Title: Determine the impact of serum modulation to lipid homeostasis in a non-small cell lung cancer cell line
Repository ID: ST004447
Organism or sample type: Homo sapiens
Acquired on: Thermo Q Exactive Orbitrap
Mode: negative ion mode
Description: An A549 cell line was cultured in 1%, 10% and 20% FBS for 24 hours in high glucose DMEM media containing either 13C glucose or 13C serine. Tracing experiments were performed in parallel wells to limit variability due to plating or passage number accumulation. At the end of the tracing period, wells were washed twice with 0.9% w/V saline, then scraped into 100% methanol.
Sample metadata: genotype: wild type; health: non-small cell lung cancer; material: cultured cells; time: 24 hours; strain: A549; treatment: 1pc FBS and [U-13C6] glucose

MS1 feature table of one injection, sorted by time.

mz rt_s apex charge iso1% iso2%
603.142 1105 1.1e5 - - -
896.650 1105 9.8e4 - - -
709.554 1105 9.4e4 - - -
949.227 1105 8.3e4 - - -
1177.287 1106 2.6e5 - - -
741.592 1106 2.3e5 - - -
679.192 1106 1.7e5 - - -
1036.246 1106 1.6e5 - - -
747.163 1106 1.2e5 - - -
711.560 1106 1.2e5 - - -
885.213 1106 1.0e5 - - -
742.534 1106 8.2e4 - - -
507.101 1106 6.6e4 - - -
880.595 1107 2.3e5 - - -
858.221 1107 2.2e5 - - -
737.577 1107 2.1e5 - - -
713.567 1107 1.3e5 - - -
735.570 1107 1.2e5 - - -
751.583 1107 9.8e4 - - -
888.545 1107 8.6e4 - - -
805.202 1107 8.6e4 - - -
749.576 1107 1.8e5 - - -
753.560 1107 1.6e5 - - -
903.673 1107 1.2e5 - - -
909.195 1107 1.1e5 - - -
719.133 1107 1.1e5 - - -
1141.238 1107 1.1e5 - - -
623.128 1107 8.6e4 - - -
811.176 1107 8.2e4 - - -
1127.287 1107 7.6e4 - - -
225.025 1107 7.5e4 - - -
576.113 1108 2.6e5 - - -
569.565 1108 2.0e5 - - -
895.648 1108 1.5e5 - - -
757.186 1108 1.1e5 - - -
771.651 1108 1.0e5 - - -
765.629 1108 9.8e4 - - -
570.139 1108 9.4e4 - - -
1063.273 1108 8.1e4 - - -
710.516 1108 1.9e5 1 38 -
986.298 1108 1.6e5 - - -
900.663 1108 1.3e5 - - -
940.561 1108 1.2e5 1 59 -
801.580 1108 1.1e5 - - -
588.150 1108 9.7e4 - - -
803.587 1109 1.7e5 - - -
901.666 1109 1.7e5 - - -
741.531 1109 1.2e5 - - -
865.552 1109 8.4e4 - - -
741.153 1109 7.7e4 - - -
860.699 1109 2.6e5 - - -
614.566 1109 1.8e5 - - -
1114.276 1109 1.6e5 - - -
862.541 1109 1.1e5 - - -
894.645 1109 8.9e4 - - -
713.526 1109 8.4e4 - - -
825.190 1109 8.1e4 - - -
800.576 1109 7.6e4 - - -
760.534 1110 2.7e5 1 53 -
1020.215 1110 1.7e5 - - -
911.629 1110 1.5e5 - - -
763.544 1110 1.4e5 - - -
1113.237 1110 1.4e5 - - -
937.227 1110 1.4e5 - - -
802.584 1110 1.3e5 - - -
1089.227 1110 7.9e4 - - -
985.209 1111 1.6e5 - - -
605.542 1111 1.5e5 - - -
929.240 1111 1.3e5 - - -
850.598 1111 1.3e5 - - -
916.647 1111 1.0e5 - - -
910.626 1111 9.5e4 - - -
677.140 1111 9.1e4 - - -
905.610 1111 8.8e4 - - -
771.561 1111 8.5e4 - - -
913.636 1112 2.0e5 1 68 104
1173.745 1112 8.3e4 - - -
481.463 1112 7.8e4 - - -
238.095 1112 7.8e4 - - -
966.576 1112 7.4e4 - - -
862.706 1112 1.9e5 - - -
771.579 1112 1.5e5 - - -
917.651 1112 1.3e5 - - -
822.567 1112 1.0e5 - - -
455.411 1113 1.5e5 - - -
866.582 1113 1.4e5 - - -
996.395 1113 1.2e5 - - -
483.442 1113 1.1e5 - - -
467.447 1113 8.4e4 - - -
593.066 1113 6.8e4 - - -
1084.229 1114 1.9e5 - - -
283.264 1114 9.9e4 - - -
951.242 1114 9.0e4 - - -
875.192 1114 8.0e4 - - -
265.148 1114 7.0e4 - - -
1001.240 1114 1.4e5 - - -
883.627 1114 1.3e5 - - -
935.248 1114 1.3e5 - - -
912.633 1114 9.8e4 - - -
656.162 1114 8.9e4 - - -
